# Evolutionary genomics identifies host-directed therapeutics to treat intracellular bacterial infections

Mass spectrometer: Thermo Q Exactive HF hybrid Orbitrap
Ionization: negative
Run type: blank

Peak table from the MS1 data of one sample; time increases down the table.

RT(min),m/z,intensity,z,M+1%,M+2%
10.54,450.8446,9.9e4,-,-,-
10.54,87.0088,3.5e5,-,-,-
10.54,248.9095,7.9e4,-,-,-
10.54,174.9153,6.6e4,-,-,-
10.55,174.9998,7.2e4,-,-,-
10.58,87.0088,3.3e5,-,-,-
10.58,174.9145,5.8e4,-,-,-
10.59,87.0088,3.2e5,-,-,-
10.61,116.9285,5.2e5,-,-,-
10.61,87.0088,3.4e5,-,-,-
10.62,87.0088,3.3e5,-,-,-
10.62,174.9120,4.8e4,-,-,-
10.63,174.9975,5.4e4,-,-,-
10.65,116.9285,4.7e5,-,-,-
10.68,78.9590,1.1e5,-,-,-
10.70,116.9285,4.7e5,-,-,-
10.70,174.9993,4.8e4,-,-,-
10.71,87.0088,3.4e5,-,-,-
10.72,91.0204,1.5e5,-,-,-
10.73,162.8390,1.4e5,-,-,-
10.73,160.8419,1.4e5,-,-,-
10.73,164.8361,4.7e4,-,-,-
10.75,87.0088,3.5e5,-,-,-
10.76,87.0088,3.8e5,-,-,-
10.77,126.9050,5.4e5,-,-,-
10.77,401.4158,2.0e5,-,-,-
10.77,116.9285,4.6e5,-,-,-
10.77,597.1516,5.2e4,2,57,-
10.77,78.9590,1.1e5,-,-,-
10.78,87.0088,2.9e5,-,-,-
10.79,401.9170,5.5e4,-,-,-
10.80,87.0088,3.6e5,-,-,-
10.81,87.0088,3.5e5,-,-,-
10.82,78.9590,1.1e5,-,-,-
10.82,87.0088,3.5e5,-,-,-
10.84,87.0088,3.8e5,-,-,-
10.84,290.4357,5.7e4,-,-,-
10.86,116.9285,4.1e5,-,-,-
10.86,581.8784,5.4e4,-,-,-
10.87,558.8996,6.7e4,1,19,-
10.87,389.9020,5.9e4,-,-,-
10.91,126.9050,5.4e5,-,-,-
10.92,198.9226,4.7e4,-,-,-
10.94,116.9285,4.1e5,-,-,-
10.95,87.0088,3.5e5,-,-,-
10.96,87.0088,4.3e5,-,-,-
10.96,116.9285,3.7e5,-,-,-
10.97,132.8678,2.8e5,-,-,-
10.97,134.8650,1.9e5,-,-,-
10.99,87.0088,3.8e5,-,-,-
10.99,90.9883,1.9e5,-,-,-
11.00,78.9590,1.1e5,-,-,-
11.00,91.0004,6.5e4,-,-,-
11.05,87.0088,3.8e5,-,-,-
11.07,170.8332,6.3e4,-,-,-
11.10,87.0088,3.8e5,-,-,-
11.11,90.9871,1.8e5,-,-,-
11.12,116.9287,3.1e5,-,-,-
11.13,146.9386,5.3e5,-,-,-
11.16,126.9050,5.6e5,-,-,-
11.16,87.0088,4.2e5,-,-,-
11.16,116.9285,3.2e5,-,-,-
11.18,87.0088,4.0e5,-,-,-
11.19,87.0088,4.4e5,-,-,-
11.20,146.9386,6.1e5,-,-,-
11.20,116.9285,3.2e5,-,-,-
11.22,87.0088,4.4e5,-,-,-
11.25,116.9285,2.9e5,-,-,-
11.26,87.0088,4.3e5,-,-,-
11.27,87.0088,4.2e5,-,-,-
11.32,126.9050,5.4e5,-,-,-
11.32,87.0088,4.5e5,-,-,-
11.34,126.9049,5.4e5,-,-,-
11.35,116.9284,2.6e5,-,-,-
11.37,87.0088,4.8e5,-,-,-
11.38,126.9049,4.9e5,-,-,-
11.38,68.9957,8.3e4,-,-,-
11.38,87.0088,4.7e5,-,-,-
11.41,146.9386,6.0e5,-,-,-
11.44,87.0088,4.9e5,-,-,-
11.45,126.9050,5.3e5,-,-,-
11.48,87.0088,4.9e5,-,-,-
11.49,146.9386,6.6e5,-,-,-
11.51,90.9878,2.1e5,-,-,-
11.52,91.0199,1.8e5,-,-,-
11.52,87.0088,4.9e5,-,-,-
11.58,87.0089,4.0e5,-,-,-
11.60,87.0088,5.0e5,-,-,-
11.61,126.9050,5.0e5,-,-,-
11.63,90.9872,1.7e5,-,-,-
11.64,126.9050,5.1e5,-,-,-
11.64,91.0197,2.1e5,-,-,-
11.65,181.9768,9.8e4,-,-,-
11.65,152.9785,5.1e5,-,-,-
11.66,90.9881,2.1e5,-,-,-
11.68,91.0003,7.5e4,-,-,-
11.71,87.0088,5.6e5,-,-,-
11.72,126.9792,5.1e4,-,-,-
11.78,91.0195,2.1e5,-,-,-
11.87,87.0088,5.2e5,-,-,-
11.91,87.0088,5.3e5,-,-,-
11.95,87.0088,5.1e5,-,-,-
